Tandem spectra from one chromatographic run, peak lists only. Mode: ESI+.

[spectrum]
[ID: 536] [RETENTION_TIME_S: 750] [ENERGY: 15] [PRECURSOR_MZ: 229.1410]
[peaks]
> Mz 79.030 Int 767
> Mz 92.046 Int 674
> Mz 128.063 Int 475
> Mz 148.089 Int 524
> Mz 158.099 Int 899
> Mz 161.096 Int 500
> Mz 171.035 Int 774
> Mz 172.099 Int 500
> Mz 174.128 Int 699
> Mz 184.090 Int 824
> Mz 186.129 Int 400
> Mz 187.225 Int 475
> Mz 189.100 Int 475
> Mz 200.117 Int 999
> Mz 212.119 Int 425

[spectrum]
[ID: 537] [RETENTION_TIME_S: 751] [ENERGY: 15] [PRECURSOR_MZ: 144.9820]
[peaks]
> Mz 91.051 Int 155
> Mz 103.053 Int 144
> Mz 103.955 Int 999
> Mz 105.955 Int 170
> Mz 116.051 Int 155
> Mz 131.057 Int 140
> Mz 132.080 Int 361

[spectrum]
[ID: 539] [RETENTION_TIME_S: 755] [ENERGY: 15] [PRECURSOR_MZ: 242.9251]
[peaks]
> Mz 94.066 Int 538
> Mz 105.054 Int 589
> Mz 107.058 Int 487
> Mz 119.070 Int 640
> Mz 124.081 Int 400
> Mz 131.076 Int 743
> Mz 142.064 Int 640
> Mz 144.082 Int 487
> Mz 145.076 Int 410
> Mz 146.083 Int 692
> Mz 147.077 Int 461
> Mz 148.087 Int 608
> Mz 161.071 Int 487
> Mz 161.084 Int 487
> Mz 168.039 Int 999
> Mz 171.079 Int 384
> Mz 173.087 Int 435
> Mz 173.110 Int 589
> Mz 175.023 Int 410
> Mz 176.030 Int 461
> Mz 180.179 Int 483
> Mz 187.095 Int 487
> Mz 188.096 Int 410
> Mz 198.131 Int 589
> Mz 204.178 Int 766
> Mz 205.113 Int 589
> Mz 205.144 Int 611
> Mz 225.062 Int 897

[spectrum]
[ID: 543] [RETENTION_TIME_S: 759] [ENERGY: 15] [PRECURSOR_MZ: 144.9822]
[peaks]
> Mz 62.921 Int 273
> Mz 62.930 Int 333
> Mz 103.951 Int 402
> Mz 103.957 Int 841
> Mz 104.092 Int 483
> Mz 105.955 Int 999
> Mz 115.850 Int 250
> Mz 116.048 Int 233
> Mz 116.061 Int 616
> Mz 133.079 Int 583
> Mz 135.107 Int 383
> Mz 142.073 Int 716

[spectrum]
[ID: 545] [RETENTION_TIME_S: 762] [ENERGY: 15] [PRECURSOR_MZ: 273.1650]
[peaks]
> Mz 108.069 Int 440
> Mz 111.075 Int 320
> Mz 120.067 Int 999
> Mz 136.089 Int 360
> Mz 161.116 Int 280
> Mz 165.092 Int 599
> Mz 170.097 Int 999
> Mz 171.092 Int 479
> Mz 175.136 Int 979
> Mz 176.115 Int 659
> Mz 180.082 Int 519
> Mz 181.112 Int 619
> Mz 185.084 Int 419
> Mz 188.106 Int 599
> Mz 189.136 Int 500
> Mz 193.033 Int 320
> Mz 195.053 Int 380
> Mz 206.977 Int 559
> Mz 214.159 Int 819
> Mz 216.097 Int 320
> Mz 229.088 Int 360
> Mz 230.068 Int 739
> Mz 232.132 Int 419
> Mz 246.115 Int 519

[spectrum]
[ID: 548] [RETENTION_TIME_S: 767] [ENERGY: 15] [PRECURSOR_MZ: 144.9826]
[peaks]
> Mz 80.038 Int 191
> Mz 103.054 Int 445
> Mz 103.956 Int 999
> Mz 104.060 Int 180
> Mz 105.954 Int 707
> Mz 115.051 Int 291
> Mz 121.043 Int 191
> Mz 132.052 Int 472

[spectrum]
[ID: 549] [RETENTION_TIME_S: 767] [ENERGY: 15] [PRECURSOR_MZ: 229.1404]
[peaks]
> Mz 107.075 Int 512
> Mz 109.076 Int 366
> Mz 117.027 Int 366
> Mz 118.039 Int 439
> Mz 135.108 Int 551
> Mz 141.069 Int 463
> Mz 143.062 Int 999
> Mz 158.094 Int 727
> Mz 158.099 Int 591
> Mz 159.093 Int 512
> Mz 161.097 Int 658
> Mz 161.109 Int 975
> Mz 171.093 Int 366
> Mz 172.090 Int 487
> Mz 173.094 Int 682
> Mz 174.091 Int 634
> Mz 174.100 Int 679
> Mz 174.123 Int 505
> Mz 174.127 Int 395
> Mz 185.093 Int 366
> Mz 187.124 Int 804
> Mz 188.136 Int 463
> Mz 214.092 Int 682
> Mz 217.090 Int 512
> Mz 229.140 Int 439

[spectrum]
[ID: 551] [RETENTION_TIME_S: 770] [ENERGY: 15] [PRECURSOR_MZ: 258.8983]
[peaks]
> Mz 67.028 Int 254
> Mz 82.947 Int 237
> Mz 117.057 Int 491
> Mz 132.084 Int 389
> Mz 133.100 Int 999
> Mz 141.060 Int 525
> Mz 143.060 Int 288
> Mz 144.170 Int 288
> Mz 160.075 Int 559
> Mz 160.110 Int 254
> Mz 162.054 Int 322
> Mz 164.106 Int 677
> Mz 165.064 Int 440
> Mz 167.074 Int 610
> Mz 188.122 Int 796
> Mz 201.124 Int 271
> Mz 201.132 Int 576
> Mz 209.989 Int 237
> Mz 218.147 Int 322
> Mz 230.157 Int 643
> Mz 238.067 Int 525
> Mz 245.225 Int 373

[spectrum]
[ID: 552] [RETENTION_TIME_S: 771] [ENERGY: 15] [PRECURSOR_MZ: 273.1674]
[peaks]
> Mz 69.933 Int 238
> Mz 70.067 Int 231
> Mz 79.037 Int 133
> Mz 119.071 Int 204
> Mz 124.099 Int 124
> Mz 144.137 Int 204
> Mz 145.085 Int 249
> Mz 150.156 Int 187
> Mz 157.803 Int 211
> Mz 158.097 Int 187
> Mz 164.141 Int 169
> Mz 167.088 Int 249
> Mz 197.089 Int 293
> Mz 215.131 Int 320
> Mz 216.107 Int 124
> Mz 222.155 Int 204
> Mz 231.164 Int 515
> Mz 273.164 Int 999
> Mz 273.169 Int 991

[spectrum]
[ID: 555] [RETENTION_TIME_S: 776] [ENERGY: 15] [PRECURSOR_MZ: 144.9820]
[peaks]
> Mz 103.957 Int 999
> Mz 105.955 Int 660
> Mz 107.060 Int 312
> Mz 116.106 Int 214
> Mz 118.069 Int 455
> Mz 132.078 Int 152

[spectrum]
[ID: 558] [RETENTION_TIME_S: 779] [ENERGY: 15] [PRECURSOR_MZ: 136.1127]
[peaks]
> Mz 77.037 Int 603
> Mz 78.032 Int 999
> Mz 93.047 Int 448
> Mz 93.070 Int 413
> Mz 106.066 Int 258
> Mz 109.013 Int 568
> Mz 119.039 Int 310
> Mz 120.077 Int 868
> Mz 120.083 Int 389

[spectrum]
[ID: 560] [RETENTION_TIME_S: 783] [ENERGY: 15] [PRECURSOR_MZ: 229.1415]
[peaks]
> Mz 83.975 Int 622
> Mz 94.053 Int 319
> Mz 104.048 Int 290
> Mz 122.097 Int 739
> Mz 129.070 Int 434
> Mz 130.067 Int 391
> Mz 145.080 Int 203
> Mz 147.075 Int 217
> Mz 147.083 Int 348
> Mz 151.077 Int 260
> Mz 158.098 Int 217
> Mz 166.067 Int 420
> Mz 171.057 Int 203
> Mz 173.108 Int 275
> Mz 178.119 Int 362
> Mz 189.094 Int 492
> Mz 191.070 Int 420
> Mz 191.132 Int 232
> Mz 197.108 Int 232
> Mz 199.085 Int 796
> Mz 204.138 Int 333
> Mz 214.114 Int 275
> Mz 229.142 Int 999

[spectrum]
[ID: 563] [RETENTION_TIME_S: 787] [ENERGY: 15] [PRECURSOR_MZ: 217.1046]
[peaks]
> Mz 88.017 Int 557
> Mz 108.056 Int 999
> Mz 118.053 Int 328
> Mz 121.086 Int 360
> Mz 122.095 Int 704
> Mz 132.066 Int 422
> Mz 134.070 Int 328
> Mz 135.069 Int 279
> Mz 150.087 Int 622
> Mz 162.107 Int 393
> Mz 164.081 Int 229
> Mz 173.049 Int 246
> Mz 174.126 Int 573
> Mz 176.085 Int 360
> Mz 176.117 Int 295
> Mz 176.146 Int 442
> Mz 187.065 Int 442
> Mz 192.137 Int 377
> Mz 194.988 Int 426

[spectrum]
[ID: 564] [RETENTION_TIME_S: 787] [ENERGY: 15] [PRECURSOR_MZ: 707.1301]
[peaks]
> Mz 122.921 Int 262
> Mz 148.960 Int 311
> Mz 156.931 Int 373
> Mz 207.064 Int 803
> Mz 216.925 Int 442
> Mz 242.922 Int 458
> Mz 277.711 Int 311
> Mz 280.819 Int 442
> Mz 311.086 Int 475
> Mz 335.851 Int 360
> Mz 339.292 Int 671
> Mz 354.087 Int 639
> Mz 370.939 Int 229
> Mz 377.053 Int 983
> Mz 413.677 Int 279
> Mz 429.684 Int 246
> Mz 463.942 Int 360
> Mz 497.240 Int 573
> Mz 512.344 Int 704
> Mz 555.171 Int 246
> Mz 627.886 Int 442
> Mz 632.160 Int 344
> Mz 641.469 Int 295
> Mz 641.504 Int 590
> Mz 657.474 Int 246
> Mz 664.232 Int 819
> Mz 685.752 Int 999
> Mz 705.512 Int 328

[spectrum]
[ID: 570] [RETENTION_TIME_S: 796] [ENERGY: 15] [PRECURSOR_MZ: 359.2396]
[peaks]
> Mz 60.950 Int 318
> Mz 77.038 Int 139
> Mz 199.099 Int 64
> Mz 208.095 Int 76
> Mz 208.110 Int 56
> Mz 218.070 Int 235
> Mz 247.032 Int 76
> Mz 270.162 Int 95
> Mz 276.147 Int 103
> Mz 342.109 Int 60
> Mz 357.417 Int 60
> Mz 359.242 Int 999

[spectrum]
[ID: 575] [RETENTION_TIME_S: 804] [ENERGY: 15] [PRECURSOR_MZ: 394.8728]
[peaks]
> Mz 107.060 Int 270
> Mz 122.922 Int 392
> Mz 142.938 Int 285
> Mz 148.088 Int 262
> Mz 149.086 Int 285
> Mz 169.985 Int 297
> Mz 172.087 Int 250
> Mz 189.115 Int 999
> Mz 214.085 Int 321
> Mz 216.849 Int 250
> Mz 231.123 Int 761
> Mz 231.144 Int 380
> Mz 240.111 Int 309
> Mz 242.102 Int 357
> Mz 246.970 Int 369
> Mz 247.100 Int 427
> Mz 254.090 Int 440
> Mz 258.079 Int 238
> Mz 271.165 Int 619
> Mz 272.173 Int 226
> Mz 296.147 Int 476
> Mz 300.254 Int 285
> Mz 323.028 Int 369
> Mz 338.126 Int 321
> Mz 348.163 Int 440
> Mz 352.104 Int 309
> Mz 357.150 Int 488
> Mz 393.336 Int 559

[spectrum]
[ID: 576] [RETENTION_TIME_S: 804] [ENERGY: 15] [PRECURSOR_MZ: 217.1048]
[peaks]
> Mz 81.046 Int 252
> Mz 92.019 Int 202
> Mz 94.066 Int 255
> Mz 107.049 Int 308
> Mz 108.081 Int 234
> Mz 131.075 Int 213
> Mz 134.096 Int 254
> Mz 145.066 Int 478
> Mz 148.071 Int 308
> Mz 150.056 Int 414
> Mz 157.041 Int 202
> Mz 158.098 Int 191
> Mz 159.104 Int 243
> Mz 174.101 Int 414
> Mz 175.058 Int 255
> Mz 187.058 Int 204
> Mz 187.063 Int 327
> Mz 200.085 Int 181
> Mz 202.082 Int 170
> Mz 203.092 Int 425
> Mz 217.106 Int 999

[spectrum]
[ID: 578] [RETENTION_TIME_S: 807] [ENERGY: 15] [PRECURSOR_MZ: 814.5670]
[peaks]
> Mz 184.071 Int 969
> Mz 208.113 Int 598
> Mz 230.262 Int 810
> Mz 237.933 Int 568
> Mz 264.266 Int 916
> Mz 486.229 Int 613
> Mz 490.236 Int 741
> Mz 492.107 Int 779
> Mz 536.802 Int 764
> Mz 569.253 Int 583
> Mz 575.418 Int 568
> Mz 579.154 Int 568
> Mz 630.845 Int 772
> Mz 648.202 Int 560
> Mz 652.362 Int 568
> Mz 671.008 Int 560
> Mz 688.375 Int 575
> Mz 690.334 Int 698
> Mz 708.868 Int 568
> Mz 715.305 Int 726
> Mz 745.594 Int 568
> Mz 752.372 Int 999
> Mz 770.419 Int 582
> Mz 774.814 Int 570
> Mz 784.592 Int 659
> Mz 790.404 Int 863
> Mz 799.358 Int 575
> Mz 811.899 Int 651

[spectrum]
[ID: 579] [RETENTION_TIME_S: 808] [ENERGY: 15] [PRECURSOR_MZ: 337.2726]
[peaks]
> Mz 84.963 Int 506
> Mz 98.977 Int 287
> Mz 120.869 Int 999
> Mz 120.882 Int 267
> Mz 121.869 Int 260
> Mz 121.897 Int 274
> Mz 136.866 Int 283
> Mz 136.874 Int 280
> Mz 136.931 Int 963
> Mz 162.877 Int 326
> Mz 164.862 Int 370
> Mz 164.875 Int 506
> Mz 171.920 Int 315
> Mz 182.867 Int 524
> Mz 186.088 Int 294
> Mz 190.976 Int 260
> Mz 192.852 Int 404
> Mz 192.960 Int 848
> Mz 198.848 Int 438
> Mz 212.867 Int 267
> Mz 216.099 Int 267
> Mz 220.878 Int 329
> Mz 255.986 Int 329
> Mz 256.923 Int 260
> Mz 261.918 Int 287
> Mz 280.340 Int 349
> Mz 297.139 Int 274
> Mz 316.995 Int 490

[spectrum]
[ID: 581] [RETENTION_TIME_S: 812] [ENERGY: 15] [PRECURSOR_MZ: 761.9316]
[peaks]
> Mz 98.060 Int 444
> Mz 129.102 Int 284
> Mz 136.074 Int 399
> Mz 138.055 Int 230
> Mz 159.000 Int 221
> Mz 201.010 Int 312
> Mz 248.919 Int 276
> Mz 261.030 Int 272
> Mz 264.265 Int 420
> Mz 264.271 Int 532
> Mz 265.273 Int 600
> Mz 282.276 Int 385
> Mz 324.155 Int 332
> Mz 363.057 Int 438
> Mz 410.701 Int 225
> Mz 497.843 Int 253
> Mz 498.357 Int 233
> Mz 599.377 Int 999
> Mz 599.886 Int 892
> Mz 608.388 Int 340
> Mz 608.399 Int 474
> Mz 620.440 Int 371
> Mz 622.245 Int 253
> Mz 633.632 Int 228
> Mz 633.648 Int 240
> Mz 682.905 Int 272
> Mz 754.551 Int 494
> Mz 755.596 Int 624

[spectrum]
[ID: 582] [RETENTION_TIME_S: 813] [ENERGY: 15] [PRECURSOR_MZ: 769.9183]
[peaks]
> Mz 138.057 Int 645
> Mz 144.068 Int 732
> Mz 167.083 Int 780
> Mz 186.073 Int 639
> Mz 220.069 Int 578
> Mz 234.987 Int 568
> Mz 264.261 Int 551
> Mz 264.270 Int 999
> Mz 265.268 Int 732
> Mz 266.272 Int 616
> Mz 300.113 Int 683
> Mz 344.800 Int 741
> Mz 385.272 Int 547
> Mz 464.895 Int 549
> Mz 480.277 Int 722
> Mz 481.821 Int 510
> Mz 515.218 Int 606
> Mz 546.745 Int 905
> Mz 551.280 Int 549
> Mz 560.573 Int 500
> Mz 606.602 Int 520
> Mz 617.310 Int 645
> Mz 628.968 Int 578
> Mz 684.853 Int 500
> Mz 706.391 Int 530
> Mz 709.371 Int 549
> Mz 737.315 Int 703
> Mz 764.350 Int 857

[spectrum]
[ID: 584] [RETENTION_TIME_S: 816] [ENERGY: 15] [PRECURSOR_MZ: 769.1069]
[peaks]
> Mz 70.066 Int 630
> Mz 84.083 Int 516
> Mz 121.083 Int 418
> Mz 129.102 Int 851
> Mz 138.056 Int 426
> Mz 147.042 Int 418
> Mz 227.102 Int 426
> Mz 307.751 Int 409
> Mz 358.659 Int 458
> Mz 391.699 Int 475
> Mz 402.210 Int 409
> Mz 420.441 Int 999
> Mz 454.276 Int 450
> Mz 490.197 Int 794
> Mz 494.281 Int 672
> Mz 501.437 Int 450
> Mz 501.895 Int 630
> Mz 508.574 Int 639
> Mz 549.135 Int 516
> Mz 576.406 Int 581
> Mz 617.669 Int 548
> Mz 639.714 Int 467
> Mz 656.332 Int 565
> Mz 676.324 Int 516
> Mz 694.787 Int 426
> Mz 738.603 Int 442
> Mz 757.192 Int 974
> Mz 765.806 Int 672

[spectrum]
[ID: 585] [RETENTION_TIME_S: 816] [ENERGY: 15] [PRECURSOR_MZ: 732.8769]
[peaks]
> Mz 84.045 Int 554
> Mz 84.079 Int 530
> Mz 136.076 Int 493
> Mz 148.076 Int 530
> Mz 171.149 Int 445
> Mz 179.082 Int 650
> Mz 235.108 Int 746
> Mz 264.744 Int 481
> Mz 265.272 Int 541
> Mz 345.146 Int 421
> Mz 351.160 Int 566
> Mz 426.973 Int 530
> Mz 428.036 Int 445
> Mz 442.362 Int 433
> Mz 444.236 Int 662
> Mz 445.218 Int 433
> Mz 473.432 Int 530
> Mz 492.247 Int 445
> Mz 545.228 Int 541
> Mz 556.952 Int 999
> Mz 583.785 Int 566
> Mz 587.624 Int 686
> Mz 605.671 Int 481
> Mz 632.254 Int 602
> Mz 638.311 Int 602
> Mz 659.829 Int 602
> Mz 672.478 Int 457
> Mz 687.212 Int 867

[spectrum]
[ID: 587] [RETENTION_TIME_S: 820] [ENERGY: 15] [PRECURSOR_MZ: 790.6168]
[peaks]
> Mz 86.096 Int 426
> Mz 136.075 Int 253
> Mz 152.059 Int 204
> Mz 154.111 Int 320
> Mz 166.134 Int 155
> Mz 175.169 Int 169
> Mz 193.062 Int 204
> Mz 237.879 Int 999
> Mz 312.686 Int 186
> Mz 426.288 Int 151
> Mz 441.982 Int 200
> Mz 497.321 Int 155
> Mz 536.243 Int 190
> Mz 587.308 Int 158
> Mz 621.801 Int 200
> Mz 626.339 Int 158
> Mz 660.154 Int 197
> Mz 693.690 Int 654
> Mz 739.306 Int 506
> Mz 740.525 Int 295
> Mz 748.029 Int 253
> Mz 753.365 Int 176
> Mz 755.469 Int 155
> Mz 772.058 Int 433
> Mz 774.347 Int 169
> Mz 782.672 Int 289
> Mz 787.382 Int 239
> Mz 787.725 Int 299

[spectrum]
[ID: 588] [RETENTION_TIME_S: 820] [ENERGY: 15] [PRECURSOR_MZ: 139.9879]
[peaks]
> Mz 97.078 Int 400
> Mz 98.962 Int 999
> Mz 100.957 Int 485
> Mz 115.039 Int 505
> Mz 125.849 Int 571

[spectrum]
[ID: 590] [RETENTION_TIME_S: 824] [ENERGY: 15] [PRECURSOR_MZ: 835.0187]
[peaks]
> Mz 112.053 Int 488
> Mz 129.074 Int 503
> Mz 207.038 Int 308
> Mz 357.121 Int 300
> Mz 365.109 Int 315
> Mz 378.138 Int 293
> Mz 400.368 Int 315
> Mz 466.449 Int 346
> Mz 506.257 Int 390
> Mz 507.888 Int 300
> Mz 531.673 Int 270
> Mz 540.589 Int 323
> Mz 552.263 Int 308
> Mz 552.627 Int 376
> Mz 585.245 Int 270
> Mz 585.759 Int 293
> Mz 653.377 Int 270
> Mz 665.273 Int 390
> Mz 669.302 Int 398
> Mz 714.852 Int 496
> Mz 716.572 Int 999
> Mz 728.282 Int 436
> Mz 734.030 Int 406
> Mz 759.789 Int 616
> Mz 777.368 Int 774
> Mz 781.214 Int 315
> Mz 796.664 Int 368
> Mz 829.558 Int 826

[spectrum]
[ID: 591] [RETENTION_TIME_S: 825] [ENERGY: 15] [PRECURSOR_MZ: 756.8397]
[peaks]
> Mz 82.871 Int 999
> Mz 97.027 Int 203
> Mz 122.072 Int 180
> Mz 129.103 Int 299
> Mz 152.057 Int 311
> Mz 171.148 Int 305
> Mz 181.097 Int 317
> Mz 226.121 Int 174
> Mz 299.139 Int 275
> Mz 360.789 Int 239
> Mz 390.209 Int 174
> Mz 474.702 Int 209
> Mz 475.201 Int 251
> Mz 476.215 Int 185
> Mz 520.195 Int 180
> Mz 532.822 Int 185
> Mz 540.209 Int 191
> Mz 546.776 Int 191
> Mz 576.512 Int 898
> Mz 594.664 Int 221
> Mz 608.344 Int 174
> Mz 632.275 Int 191
> Mz 643.347 Int 263
> Mz 677.717 Int 221
> Mz 709.581 Int 221
> Mz 738.912 Int 221
> Mz 744.095 Int 233
> Mz 754.848 Int 389

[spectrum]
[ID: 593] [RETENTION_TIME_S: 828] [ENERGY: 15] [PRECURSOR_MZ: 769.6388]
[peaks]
> Mz 157.072 Int 508
> Mz 296.966 Int 410
> Mz 344.319 Int 540
> Mz 425.289 Int 360
> Mz 427.814 Int 377
> Mz 449.760 Int 966
> Mz 476.786 Int 410
> Mz 483.920 Int 344
> Mz 484.156 Int 475
> Mz 533.963 Int 360
> Mz 544.114 Int 360
> Mz 549.146 Int 508
> Mz 568.080 Int 999
> Mz 569.903 Int 524
> Mz 570.924 Int 393
> Mz 579.625 Int 475
> Mz 585.097 Int 557
> Mz 604.283 Int 573
> Mz 611.785 Int 540
> Mz 619.044 Int 508
> Mz 622.936 Int 475
> Mz 703.864 Int 540
> Mz 724.269 Int 393
> Mz 733.364 Int 393
> Mz 733.723 Int 639
> Mz 744.847 Int 884
> Mz 746.905 Int 442
> Mz 753.229 Int 524

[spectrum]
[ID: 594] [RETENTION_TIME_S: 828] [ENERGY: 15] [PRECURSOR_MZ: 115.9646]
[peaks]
> Mz 72.938 Int 999

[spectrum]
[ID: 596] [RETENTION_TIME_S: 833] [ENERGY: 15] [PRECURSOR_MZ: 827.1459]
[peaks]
> Mz 143.086 Int 500
> Mz 204.087 Int 586
> Mz 207.063 Int 521
> Mz 279.170 Int 413
> Mz 349.129 Int 326
> Mz 367.268 Int 326
> Mz 395.958 Int 999
> Mz 414.693 Int 413
> Mz 503.269 Int 500
> Mz 525.898 Int 760
> Mz 542.932 Int 348
> Mz 590.638 Int 348
> Mz 591.897 Int 999
> Mz 601.693 Int 803
> Mz 624.317 Int 586
> Mz 630.799 Int 847
> Mz 673.507 Int 348
> Mz 677.595 Int 326
> Mz 689.752 Int 652
> Mz 750.644 Int 391

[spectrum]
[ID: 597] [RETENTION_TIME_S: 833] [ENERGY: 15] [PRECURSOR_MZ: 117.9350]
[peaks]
> Mz 59.508 Int 999

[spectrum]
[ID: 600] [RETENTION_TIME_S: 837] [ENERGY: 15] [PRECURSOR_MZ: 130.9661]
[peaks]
> Mz 88.006 Int 836
> Mz 98.963 Int 999
> Mz 101.948 Int 326
> Mz 105.071 Int 306
> Mz 115.008 Int 306
> Mz 115.961 Int 285

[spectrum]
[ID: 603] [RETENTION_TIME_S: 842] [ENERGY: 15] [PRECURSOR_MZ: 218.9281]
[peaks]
> Mz 70.945 Int 424
> Mz 72.939 Int 455
> Mz 114.959 Int 943
> Mz 118.919 Int 862
> Mz 128.062 Int 327
> Mz 136.917 Int 289
> Mz 136.928 Int 233
> Mz 136.932 Int 999
> Mz 140.897 Int 308
> Mz 143.858 Int 270
> Mz 144.928 Int 404
> Mz 146.891 Int 424
> Mz 150.915 Int 366
> Mz 151.918 Int 324
> Mz 151.922 Int 466
> Mz 152.933 Int 347
> Mz 158.060 Int 520
> Mz 161.963 Int 289
> Mz 179.949 Int 366
> Mz 187.027 Int 270
> Mz 191.082 Int 520

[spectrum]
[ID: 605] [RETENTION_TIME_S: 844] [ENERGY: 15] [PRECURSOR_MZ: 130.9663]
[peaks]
> Mz 79.130 Int 999

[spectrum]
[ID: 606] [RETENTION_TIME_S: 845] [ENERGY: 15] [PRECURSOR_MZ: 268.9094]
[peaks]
> Mz 110.977 Int 369
> Mz 118.921 Int 569
> Mz 132.906 Int 507
> Mz 139.866 Int 446
> Mz 148.912 Int 492
> Mz 148.922 Int 784
> Mz 148.942 Int 676
> Mz 149.904 Int 957
> Mz 149.909 Int 826
> Mz 151.914 Int 369
> Mz 154.863 Int 645
> Mz 167.915 Int 891
> Mz 173.922 Int 353
> Mz 174.901 Int 830
> Mz 180.923 Int 676
> Mz 181.151 Int 507
> Mz 187.860 Int 999
> Mz 194.929 Int 495
> Mz 198.885 Int 876
> Mz 205.894 Int 415
> Mz 211.879 Int 707
> Mz 212.834 Int 368
> Mz 212.863 Int 584
> Mz 212.936 Int 553
> Mz 231.863 Int 569
> Mz 232.002 Int 430
> Mz 251.913 Int 353
> Mz 253.806 Int 522

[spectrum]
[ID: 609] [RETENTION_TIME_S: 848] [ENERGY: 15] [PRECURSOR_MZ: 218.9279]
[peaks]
> Mz 94.945 Int 413
> Mz 105.029 Int 999
> Mz 111.890 Int 375
> Mz 116.974 Int 770
> Mz 133.098 Int 644
> Mz 143.910 Int 645
> Mz 149.925 Int 410
> Mz 150.915 Int 937
> Mz 179.953 Int 333
> Mz 180.959 Int 395
> Mz 187.852 Int 770
> Mz 202.125 Int 395
> Mz 204.077 Int 312
> Mz 213.132 Int 666

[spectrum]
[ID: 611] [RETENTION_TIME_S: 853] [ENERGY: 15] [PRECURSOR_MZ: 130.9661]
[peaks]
> Mz 130.122 Int 999

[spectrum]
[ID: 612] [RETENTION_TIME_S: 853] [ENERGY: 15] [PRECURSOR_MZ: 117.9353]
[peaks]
> Mz 116.837 Int 603
> Mz 118.088 Int 999

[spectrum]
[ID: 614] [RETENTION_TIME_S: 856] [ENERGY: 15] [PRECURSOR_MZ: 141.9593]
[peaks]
> Mz 100.955 Int 999
> Mz 102.037 Int 316
> Mz 114.040 Int 250
> Mz 115.052 Int 583

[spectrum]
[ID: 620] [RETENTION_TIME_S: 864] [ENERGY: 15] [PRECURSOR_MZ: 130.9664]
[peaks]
> Mz 130.067 Int 999

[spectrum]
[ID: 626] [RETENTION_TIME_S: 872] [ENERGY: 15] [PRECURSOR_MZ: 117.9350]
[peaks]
> Mz 118.064 Int 999

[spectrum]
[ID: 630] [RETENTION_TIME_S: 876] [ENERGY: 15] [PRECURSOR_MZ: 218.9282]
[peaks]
> Mz 89.940 Int 369
> Mz 114.957 Int 999
> Mz 115.979 Int 369
> Mz 118.920 Int 844
> Mz 129.025 Int 606
> Mz 136.933 Int 706
> Mz 138.964 Int 527
> Mz 146.895 Int 580
> Mz 165.069 Int 501
> Mz 171.877 Int 527
> Mz 176.984 Int 527
> Mz 177.050 Int 976
> Mz 184.918 Int 580
> Mz 202.074 Int 369
> Mz 205.088 Int 422
> Mz 217.089 Int 739

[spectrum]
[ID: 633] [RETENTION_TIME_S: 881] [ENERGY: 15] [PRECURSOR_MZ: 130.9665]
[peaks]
> Mz 72.936 Int 999

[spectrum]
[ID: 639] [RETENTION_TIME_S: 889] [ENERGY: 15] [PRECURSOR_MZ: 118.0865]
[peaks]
> Mz 104.065 Int 606
> Mz 118.088 Int 999

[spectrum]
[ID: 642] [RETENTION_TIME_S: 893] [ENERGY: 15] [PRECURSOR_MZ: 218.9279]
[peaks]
> Mz 93.070 Int 364
> Mz 97.935 Int 432
> Mz 113.967 Int 189
> Mz 113.974 Int 432
> Mz 123.094 Int 486
> Mz 130.911 Int 243
> Mz 132.904 Int 257
> Mz 133.910 Int 513
> Mz 136.932 Int 878
> Mz 151.916 Int 405
> Mz 166.965 Int 999
> Mz 171.988 Int 189
> Mz 179.109 Int 594

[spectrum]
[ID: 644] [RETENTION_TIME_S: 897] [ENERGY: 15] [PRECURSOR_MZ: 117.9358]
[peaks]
> Mz 72.633 Int 999
> Mz 81.073 Int 781

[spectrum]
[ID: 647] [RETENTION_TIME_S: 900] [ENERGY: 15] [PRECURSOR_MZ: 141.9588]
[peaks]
> Mz 60.987 Int 754
> Mz 68.188 Int 999
> Mz 84.961 Int 245
> Mz 102.012 Int 263

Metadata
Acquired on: Waters SYNAPT G2-S
